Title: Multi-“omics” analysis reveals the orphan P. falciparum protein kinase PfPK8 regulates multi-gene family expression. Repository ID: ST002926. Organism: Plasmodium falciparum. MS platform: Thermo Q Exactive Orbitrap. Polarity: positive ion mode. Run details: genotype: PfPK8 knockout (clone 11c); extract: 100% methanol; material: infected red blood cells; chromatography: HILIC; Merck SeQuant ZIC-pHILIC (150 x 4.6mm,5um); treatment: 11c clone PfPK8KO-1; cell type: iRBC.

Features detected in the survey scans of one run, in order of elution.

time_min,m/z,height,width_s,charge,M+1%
28.50,483.316,5.2e5,26,-,-
28.50,378.212,3.2e5,6,-,-
28.50,760.584,2.9e5,7,-,-
28.50,355.763,2.5e5,17,-,-
28.52,498.402,1.5e6,27,-,-
28.52,348.759,1.3e6,34,-,-
28.52,456.351,1.2e6,25,-,-
28.52,464.334,1.0e6,19,2,55
28.52,258.181,7.3e5,9,-,-
28.52,306.244,2.5e5,6,-,-
28.53,718.473,7.5e5,5,-,-
28.53,453.237,7.3e5,9,-,-
28.53,905.677,6.0e5,21,-,-
28.53,680.012,5.4e5,7,-,-
28.53,362.241,4.9e5,17,-,-
28.53,484.351,2.9e5,21,-,-
28.53,525.880,2.7e5,12,-,-
28.55,679.631,1.4e6,3,-,-
28.55,452.334,8.2e5,15,-,-
28.55,695.507,7.6e5,20,-,-
28.55,435.332,6.8e5,8,-,-
28.55,383.296,6.3e5,12,-,-
28.55,693.491,4.9e5,21,-,-
28.55,498.367,4.2e5,6,-,-
28.55,380.280,2.7e5,7,-,-
28.55,411.297,2.6e5,18,-,-
28.56,214.090,1.4e6,15,-,-
28.56,231.186,1.4e6,20,1,17
28.56,235.913,8.1e5,7,-,-
28.56,439.327,6.8e5,19,-,-
28.56,333.251,5.7e5,7,-,-
28.58,679.608,1.3e6,10,-,-
28.58,566.428,1.1e6,15,-,-
28.58,244.174,9.1e5,13,-,-
28.58,461.856,8.6e5,8,-,-
28.58,410.326,7.7e5,8,-,-
28.58,272.234,5.4e5,16,-,-
28.58,163.133,2.7e5,15,-,-
28.58,210.149,2.5e5,28,-,-
28.58,170.127,2.2e5,10,-,-
28.58,224.165,1.6e5,7,-,-
28.59,467.323,9.7e5,27,-,-
28.59,235.173,9.7e5,15,-,-
28.59,354.238,4.9e5,5,-,-
28.59,100.112,4.6e5,39,-,-
28.59,100.109,2.9e5,31,-,-
28.59,329.244,2.8e5,5,-,-
28.61,347.249,1.0e6,12,-,-
28.61,277.731,5.0e5,5,-,-
28.61,470.298,3.8e5,5,-,-
28.62,339.754,7.6e5,6,-,-
28.62,260.233,4.7e5,8,-,-
28.62,228.232,4.0e5,13,-,-
28.62,328.260,4.0e5,6,-,-
28.64,247.179,3.0e5,12,-,-
28.64,214.217,1.8e5,8,-,-
28.65,340.179,4.8e5,7,-,-
28.65,340.829,3.9e5,17,-,-
28.65,186.185,3.8e5,9,-,-
28.65,360.238,1.8e5,5,-,-
28.67,388.253,6.5e5,6,-,-
28.67,298.213,6.0e5,6,-,-
28.67,566.929,5.7e5,7,-,-
28.67,461.341,4.2e5,18,-,-
28.67,314.249,2.4e5,6,-,-
28.68,356.256,6.0e5,7,-,-
28.68,680.636,5.2e5,8,-,-
28.70,130.966,6.3e5,15,-,-
28.73,122.096,7.6e5,26,-,-
28.75,340.191,6.4e5,12,-,-
28.75,326.262,2.1e5,8,-,-
28.76,233.915,6.8e5,37,-,-
28.76,437.313,4.0e5,8,-,-
28.76,340.105,3.3e5,9,-,-
28.76,85.189,3.0e5,37,-,-
28.76,360.181,2.9e5,10,-,-
28.76,340.086,2.8e5,5,-,-
28.76,499.403,2.7e5,6,-,-
28.76,326.281,2.1e5,12,-,-
28.76,156.138,1.5e5,12,-,-
28.78,340.338,4.2e5,8,-,-
28.78,229.181,1.6e5,9,-,-
28.78,245.150,1.3e5,7,-,-
28.79,249.136,1.4e5,9,-,-
28.81,385.244,2.6e5,8,-,-
28.81,344.308,1.5e5,7,-,-
28.81,196.133,1.5e5,12,-,-
28.82,342.266,2.6e5,7,-,-
28.84,354.238,2.2e5,8,-,-
28.84,236.074,2.1e5,11,-,-
28.84,121.072,2.1e5,5,-,-
28.84,340.692,1.9e5,6,-,-
28.84,214.144,1.9e5,14,-,-
28.86,143.118,3.9e5,23,-,-
28.86,178.123,2.9e5,13,-,-
28.86,760.585,2.3e5,82,-,-
28.86,186.149,1.9e5,19,-,-
28.87,373.233,3.6e5,38,-,-
28.87,227.129,2.2e5,25,-,-
28.87,180.102,1.8e5,12,-,-
